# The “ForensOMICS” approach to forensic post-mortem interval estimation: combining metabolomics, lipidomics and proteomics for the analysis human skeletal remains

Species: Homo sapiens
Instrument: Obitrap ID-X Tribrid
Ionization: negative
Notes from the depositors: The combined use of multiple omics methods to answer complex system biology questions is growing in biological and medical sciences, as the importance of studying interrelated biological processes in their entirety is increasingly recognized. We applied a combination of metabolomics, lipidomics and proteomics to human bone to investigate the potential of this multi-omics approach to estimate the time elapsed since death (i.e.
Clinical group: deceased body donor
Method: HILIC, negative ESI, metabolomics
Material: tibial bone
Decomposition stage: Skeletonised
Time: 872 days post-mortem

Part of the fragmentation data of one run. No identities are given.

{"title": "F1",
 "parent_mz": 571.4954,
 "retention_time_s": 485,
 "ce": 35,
 "peak_list": [[87.011, 6040], [124.933, 5908], [125.084, 6587], [159.178, 6240], [174.955, 7588], [202.976, 6841], [224.834, 6294], [306.717, 6611], [309.732, 6396], [349.685, 7974], [363.074, 7007], [393.234, 9233], [441.822, 6870], [481.301, 8535], [525.328, 10000]]}

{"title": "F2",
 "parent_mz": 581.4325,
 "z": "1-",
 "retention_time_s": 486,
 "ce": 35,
 "peak_list": [[85.866, 3662], [106.869, 3430], [128.988, 3660], [131.971, 3740], [237.222, 3586], [401.724, 3872], [487.402, 4153], [497.056, 3491], [535.515, 10000]]}

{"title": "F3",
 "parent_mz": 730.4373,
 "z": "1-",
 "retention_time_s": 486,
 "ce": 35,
 "peak_list": [[92.871, 384], [115.921, 412], [126.046, 315], [140.012, 2026], [147.158, 331], [194.994, 366], [225.173, 339], [227.209, 336], [243.303, 378], [266.976, 461], [272.961, 403], [371.991, 358], [375.239, 534], [376.240, 564], [462.288, 2666], [463.290, 5684], [533.620, 398], [544.399, 374], [552.339, 2164], [553.341, 6855], [594.384, 857], [595.388, 5908], [656.612, 407], [685.438, 10000]]}

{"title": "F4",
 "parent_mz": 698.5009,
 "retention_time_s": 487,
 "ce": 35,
 "peak_list": [[100.934, 3999], [115.921, 2561], [158.975, 3137], [196.885, 1261], [251.202, 10000], [252.205, 5938], [255.801, 1486], [289.995, 1203], [626.101, 1216]]}

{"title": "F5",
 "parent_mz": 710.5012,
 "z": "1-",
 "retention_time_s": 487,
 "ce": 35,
 "peak_list": [[100.934, 10000], [115.921, 4443], [158.976, 7964], [175.164, 1556], [409.082, 1514], [417.761, 1305], [418.275, 1326], [432.330, 1525], [556.335, 1423], [694.303, 1335]]}

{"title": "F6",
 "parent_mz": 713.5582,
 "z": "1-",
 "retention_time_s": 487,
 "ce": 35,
 "peak_list": [[112.890, 486], [123.121, 446], [140.012, 1923], [348.665, 449], [349.376, 510], [358.721, 450], [610.402, 778], [667.410, 823], [713.564, 10000]]}

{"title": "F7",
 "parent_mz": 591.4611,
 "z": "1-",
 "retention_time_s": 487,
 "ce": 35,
 "peak_list": [[127.133, 8882], [218.270, 9443], [239.742, 9854], [284.292, 10000], [404.160, 9624]]}

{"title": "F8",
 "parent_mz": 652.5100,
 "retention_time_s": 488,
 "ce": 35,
 "peak_list": [[112.985, 7085], [201.070, 5293], [353.233, 4868], [555.391, 4417], [606.545, 10000]]}

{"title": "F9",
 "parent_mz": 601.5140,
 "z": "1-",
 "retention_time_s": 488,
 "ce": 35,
 "peak_list": [[80.948, 7681], [81.112, 8325], [208.141, 7827], [211.219, 8018], [348.925, 10000], [501.977, 9219], [553.962, 9282]]}

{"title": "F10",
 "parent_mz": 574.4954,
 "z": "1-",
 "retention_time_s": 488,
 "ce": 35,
 "peak_list": [[86.762, 1189], [106.340, 1120], [108.477, 1071], [117.092, 1271], [160.656, 1123], [173.401, 3455], [173.410, 10000], [217.283, 1296], [275.999, 1294], [353.576, 1235], [463.011, 1207]]}

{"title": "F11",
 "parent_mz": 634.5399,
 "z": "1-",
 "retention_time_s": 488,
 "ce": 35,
 "peak_list": [[84.009, 4827], [123.112, 3416], [209.936, 3391], [229.076, 3337], [272.287, 3459], [280.288, 3259], [280.812, 3484], [307.263, 6626], [336.278, 3225], [338.188, 10000], [427.208, 3479], [427.314, 3486], [556.987, 3779], [589.519, 9517], [604.637, 3699]]}

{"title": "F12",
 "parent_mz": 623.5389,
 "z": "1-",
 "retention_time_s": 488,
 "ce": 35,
 "peak_list": [[77.059, 8120], [124.940, 8975], [258.045, 9004], [368.792, 9053], [495.021, 8901], [543.099, 9360], [549.918, 9434], [566.789, 10000]]}

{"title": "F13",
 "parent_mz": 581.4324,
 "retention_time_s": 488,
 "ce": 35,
 "peak_list": [[74.906, 8718], [83.880, 9816], [104.953, 8566], [113.974, 8603], [115.995, 8839], [116.005, 10000], [124.982, 9191], [162.796, 9785]]}

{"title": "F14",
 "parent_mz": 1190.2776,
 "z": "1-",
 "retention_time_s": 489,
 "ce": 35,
 "peak_list": [[277.815, 7637], [400.079, 8848], [473.571, 9121], [956.936, 10000]]}

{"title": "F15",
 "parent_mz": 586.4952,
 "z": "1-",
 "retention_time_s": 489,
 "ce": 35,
 "peak_list": [[75.592, 1428], [91.622, 1438], [94.226, 1477], [114.480, 1522], [147.267, 2040], [147.294, 1537], [147.303, 3433], [147.313, 6953], [147.322, 3052], [147.332, 1907], [173.404, 10000], [243.317, 1626], [316.451, 1702], [322.640, 1688], [339.483, 1460], [513.394, 1652]]}

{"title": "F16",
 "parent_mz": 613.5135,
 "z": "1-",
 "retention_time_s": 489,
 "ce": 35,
 "peak_list": [[78.031, 8091], [83.983, 8711], [99.018, 9111], [136.910, 8291], [146.857, 9429], [151.815, 8364], [255.255, 8989], [274.277, 8784], [454.797, 9180], [483.260, 10000]]}

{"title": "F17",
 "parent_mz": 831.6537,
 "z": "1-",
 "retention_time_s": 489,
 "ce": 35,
 "peak_list": [[104.933, 4868], [112.985, 10000], [173.881, 6851], [197.839, 6460], [241.883, 6885], [328.356, 9204], [545.194, 9126]]}

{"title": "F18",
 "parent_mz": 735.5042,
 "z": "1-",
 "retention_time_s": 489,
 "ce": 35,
 "peak_list": [[96.100, 370], [100.053, 394], [108.980, 466], [108.986, 341], [134.023, 1332], [135.875, 485], [149.046, 10000], [251.959, 577], [346.358, 722], [414.323, 674], [495.785, 665], [513.574, 776], [521.688, 707], [599.487, 929], [735.505, 1399]]}

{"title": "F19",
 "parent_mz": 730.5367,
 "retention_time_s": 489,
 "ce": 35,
 "peak_list": [[100.934, 262], [114.869, 243], [115.921, 249], [140.012, 376], [141.944, 248], [158.975, 525], [182.101, 234], [196.038, 457], [201.954, 229], [228.764, 227], [255.233, 6318], [267.233, 613], [295.265, 8608], [357.229, 255], [375.240, 1180], [384.931, 242], [446.376, 237], [447.281, 858], [462.288, 8442], [480.298, 508], [552.339, 7710], [554.317, 517], [555.821, 283], [570.348, 263], [594.386, 5317], [648.906, 292], [660.435, 236], [684.436, 10000], [684.615, 269], [730.543, 8491]]}

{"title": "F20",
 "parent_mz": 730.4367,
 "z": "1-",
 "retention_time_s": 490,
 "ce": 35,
 "peak_list": [[116.945, 465], [140.012, 902], [142.839, 493], [230.181, 409], [245.044, 434], [246.727, 417], [247.042, 414], [255.233, 3945], [256.237, 1781], [272.883, 474], [295.265, 3418], [296.268, 2229], [327.820, 503], [375.239, 708], [376.239, 509], [440.653, 466], [448.281, 925], [462.288, 3567], [463.290, 5615], [552.339, 1552], [553.341, 5244], [555.317, 533], [594.381, 925], [595.387, 5059], [613.400, 771], [685.438, 10000], [698.815, 473]]}

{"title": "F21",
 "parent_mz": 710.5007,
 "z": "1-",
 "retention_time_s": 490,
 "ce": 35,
 "peak_list": [[89.943, 529], [100.934, 9570], [115.921, 6484], [158.976, 10000], [160.197, 553], [323.197, 478], [388.066, 469], [406.282, 457], [499.728, 547]]}

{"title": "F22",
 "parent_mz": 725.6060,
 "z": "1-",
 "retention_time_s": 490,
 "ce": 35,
 "peak_list": [[148.086, 341], [158.101, 348], [256.709, 388], [279.233, 3164], [339.950, 314], [386.265, 356], [414.141, 374], [567.636, 356], [725.612, 10000]]}

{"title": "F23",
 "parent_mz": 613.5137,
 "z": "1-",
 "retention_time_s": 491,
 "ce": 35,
 "peak_list": [[169.997, 287], [293.331, 274], [375.237, 1310], [399.435, 312], [454.490, 295], [462.285, 992], [480.295, 10000], [554.314, 588], [570.345, 6021], [580.529, 1486]]}

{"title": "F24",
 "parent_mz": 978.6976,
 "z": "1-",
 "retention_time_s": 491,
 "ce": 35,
 "peak_list": [[108.966, 371], [111.934, 422], [114.920, 469], [127.916, 407], [141.133, 450], [156.017, 451], [242.228, 546], [588.438, 1475], [816.647, 1696], [887.074, 615], [970.496, 638], [978.697, 10000]]}

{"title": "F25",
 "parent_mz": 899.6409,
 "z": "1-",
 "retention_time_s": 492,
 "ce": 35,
 "peak_list": [[112.985, 7349], [152.081, 6621], [171.890, 7529], [444.357, 8892], [481.741, 8613], [553.738, 10000], [724.341, 8682]]}

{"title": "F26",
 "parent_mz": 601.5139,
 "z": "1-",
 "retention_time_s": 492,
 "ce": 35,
 "peak_list": [[79.991, 9346], [132.887, 9019], [165.208, 8267], [187.979, 8457], [237.184, 8848], [280.737, 10000], [555.523, 9429], [583.671, 9780], [589.325, 8770]]}

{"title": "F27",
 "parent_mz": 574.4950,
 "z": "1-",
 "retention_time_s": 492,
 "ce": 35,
 "peak_list": [[79.967, 1986], [109.901, 2419], [171.102, 2578], [193.844, 2976], [194.805, 2571], [204.968, 2457], [274.201, 1946], [317.091, 2385], [343.716, 2485], [528.271, 2954], [557.318, 2703], [574.495, 10000]]}

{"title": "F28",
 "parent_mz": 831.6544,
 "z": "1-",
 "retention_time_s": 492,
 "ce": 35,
 "peak_list": [[98.930, 1338], [101.033, 1214], [102.955, 1292], [106.879, 1320], [110.114, 1543], [112.985, 4890], [122.023, 1577], [263.785, 2448], [384.830, 2175], [625.262, 2463], [657.998, 2341], [771.627, 10000], [785.648, 8398], [795.555, 2932], [831.652, 2798]]}

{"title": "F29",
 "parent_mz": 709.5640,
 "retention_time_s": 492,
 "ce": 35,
 "peak_list": [[112.985, 6729], [120.979, 2805], [137.052, 2600], [172.810, 2605], [244.818, 2886], [255.233, 6963], [256.236, 7275], [284.267, 3809], [315.047, 2798], [524.516, 10000], [623.421, 3167]]}

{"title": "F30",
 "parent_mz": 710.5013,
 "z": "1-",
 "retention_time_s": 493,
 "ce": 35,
 "peak_list": [[100.934, 6885], [112.986, 2150], [115.921, 5781], [158.976, 10000], [209.906, 1046], [214.883, 1028], [255.233, 2532], [274.721, 1002], [306.900, 1176], [319.332, 1276]]}

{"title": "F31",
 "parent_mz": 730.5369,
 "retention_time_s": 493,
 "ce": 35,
 "peak_list": [[100.934, 580], [109.962, 258], [121.990, 264], [145.136, 244], [255.233, 3472], [267.233, 1416], [283.264, 581], [295.265, 5996], [361.140, 232], [375.240, 1179], [447.281, 769], [462.288, 8076], [480.298, 435], [489.328, 387], [502.037, 240], [536.311, 280], [552.339, 7334], [554.317, 419], [594.386, 5132], [684.436, 10000], [730.542, 6255]]}

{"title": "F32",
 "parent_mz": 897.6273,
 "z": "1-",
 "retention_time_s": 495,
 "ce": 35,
 "peak_list": [[112.985, 9961], [119.896, 4871], [137.162, 5493], [141.111, 5645], [220.231, 6982], [239.143, 8506], [258.096, 6646], [434.238, 7002], [629.028, 8237], [762.078, 10000], [842.447, 7393]]}

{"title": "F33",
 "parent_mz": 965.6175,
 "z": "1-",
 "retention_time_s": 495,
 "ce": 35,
 "peak_list": [[98.990, 2627], [107.896, 2810], [112.985, 10000], [142.160, 3596], [359.725, 4846], [380.087, 3977], [406.365, 4929], [539.540, 4504], [545.618, 5605], [586.394, 4355]]}

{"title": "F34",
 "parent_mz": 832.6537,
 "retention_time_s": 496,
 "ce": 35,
 "peak_list": [[112.985, 391], [269.247, 333], [281.247, 6069], [283.263, 5884], [295.262, 420], [309.279, 202], [398.116, 212], [506.324, 331], [654.345, 300], [772.583, 10000], [786.445, 850]]}

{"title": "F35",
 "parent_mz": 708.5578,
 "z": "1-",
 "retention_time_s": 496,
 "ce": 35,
 "peak_list": [[98.995, 3159], [101.934, 2759], [112.986, 7603], [130.084, 3118], [150.913, 2834], [156.030, 2607], [255.234, 6470], [272.963, 3088], [415.111, 2800], [441.701, 3005], [487.296, 2771], [524.515, 10000]]}

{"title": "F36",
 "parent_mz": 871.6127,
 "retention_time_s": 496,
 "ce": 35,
 "peak_list": [[96.864, 1722], [105.106, 2206], [107.937, 1882], [112.985, 10000], [114.859, 2108], [117.150, 2585], [175.982, 3010], [232.115, 3042], [481.723, 3223], [542.179, 3743], [724.431, 3889], [743.603, 8872]]}

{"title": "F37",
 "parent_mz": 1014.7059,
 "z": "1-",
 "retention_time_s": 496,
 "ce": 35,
 "peak_list": [[106.978, 3867], [376.759, 4407], [436.781, 4546], [486.102, 4958], [599.102, 4919], [968.699, 10000]]}

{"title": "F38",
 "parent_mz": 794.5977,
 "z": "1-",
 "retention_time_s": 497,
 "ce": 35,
 "peak_list": [[93.978, 504], [102.985, 627], [123.161, 727], [125.085, 800], [206.248, 995], [237.799, 926], [264.283, 959], [363.097, 1437], [369.027, 1017], [516.316, 1259], [744.611, 2642], [748.591, 10000], [794.598, 4482]]}

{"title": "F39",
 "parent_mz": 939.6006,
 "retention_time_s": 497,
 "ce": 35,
 "peak_list": [[112.985, 9507], [136.002, 3940], [137.130, 4253], [190.203, 5010], [340.735, 5908], [390.327, 5410], [537.427, 5786], [614.152, 5742], [634.196, 5410], [655.847, 5322], [690.317, 5576], [724.015, 5483], [743.607, 7246], [761.423, 10000], [785.944, 5918], [819.969, 6211], [893.624, 8096], [903.504, 7056]]}

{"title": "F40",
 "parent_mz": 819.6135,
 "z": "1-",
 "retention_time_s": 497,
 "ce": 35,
 "peak_list": [[161.820, 1511], [357.775, 2131], [384.992, 1792], [480.445, 2285], [523.934, 2371], [549.973, 2278], [588.341, 1985], [633.176, 1989], [769.618, 10000]]}
